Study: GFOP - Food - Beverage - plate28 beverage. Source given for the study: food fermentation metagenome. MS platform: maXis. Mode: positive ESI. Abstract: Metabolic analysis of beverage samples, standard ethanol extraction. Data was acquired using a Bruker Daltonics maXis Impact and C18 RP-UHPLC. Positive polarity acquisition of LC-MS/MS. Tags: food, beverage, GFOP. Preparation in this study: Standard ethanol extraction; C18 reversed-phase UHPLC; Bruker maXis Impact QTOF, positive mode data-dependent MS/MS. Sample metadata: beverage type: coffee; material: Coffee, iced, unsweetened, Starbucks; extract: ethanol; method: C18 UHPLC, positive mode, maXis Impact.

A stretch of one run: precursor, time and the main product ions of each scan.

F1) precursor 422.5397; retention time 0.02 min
131.0023 (999)
149.0123 (964)
167.0226 (368)
297.4907 (344)
308.4903 (215)
327.4970 (284)
376.5155 (262)

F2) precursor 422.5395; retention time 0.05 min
112.9942 (195)
119.0012 (158)
131.0012 (802)
149.0126 (999)
167.0238 (213)

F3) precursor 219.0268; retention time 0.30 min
110.0609 (837)
132.0810 (45)
136.0622 (222)
148.0624 (563)
149.0686 (73)
160.0622 (999)
161.0634 (71)
176.0929 (82)
186.0763 (72)
202.1091 (267)

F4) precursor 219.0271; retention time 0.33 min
132.0784 (37)
136.0618 (174)
148.0621 (310)
149.0660 (41)
160.0616 (999)
161.0653 (58)
176.0944 (46)
186.0786 (93)
187.0845 (64)
202.1095 (276)

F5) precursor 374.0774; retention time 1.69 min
135.0435 (163)
145.0308 (114)
147.0474 (114)
163.0401 (999)
164.0434 (136)
197.1282 (72)
215.0529 (88)
237.0070 (70)
273.0347 (104)
372.1786 (92)

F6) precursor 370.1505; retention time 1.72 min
117.0351 (48)
145.0283 (378)
146.0314 (66)
147.0445 (999)
148.0491 (125)
163.0396 (241)
177.0547 (577)
178.0599 (76)
192.0899 (45)
208.0971 (99)

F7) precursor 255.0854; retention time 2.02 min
98.0976 (142)
127.0353 (103)
138.0648 (262)
144.0370 (244)
153.0419 (220)
166.0442 (280)
175.0489 (148)
195.0881 (999)
232.0721 (116)
241.0789 (100)

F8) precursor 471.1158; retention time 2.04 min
84.9613 (96)
163.0394 (646)
195.0880 (999)
196.0933 (93)
273.0308 (89)
279.0438 (106)
297.0498 (165)
315.0634 (223)
411.0663 (69)
469.1983 (84)

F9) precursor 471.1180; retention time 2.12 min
163.0392 (821)
195.0882 (999)
196.0920 (157)
273.0307 (103)
297.0493 (214)
315.0620 (194)
411.0609 (109)
429.0743 (73)
468.1764 (86)
469.2209 (95)

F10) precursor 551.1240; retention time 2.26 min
138.0663 (32)
145.0282 (24)
163.0389 (571)
164.0417 (50)
195.0881 (999)
196.0896 (111)
429.0722 (31)

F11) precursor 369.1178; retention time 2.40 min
84.0460 (60)
90.0559 (41)
117.0325 (41)
129.0652 (46)
145.0276 (569)
146.0334 (47)
149.0583 (100)
177.0552 (999)
178.0573 (82)
197.1267 (67)

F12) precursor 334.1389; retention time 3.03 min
84.0453 (92)
120.0809 (999)
121.0846 (110)
163.0401 (282)
166.0864 (134)
186.0902 (96)
231.1117 (131)
316.1510 (85)
332.1496 (160)
332.1889 (96)
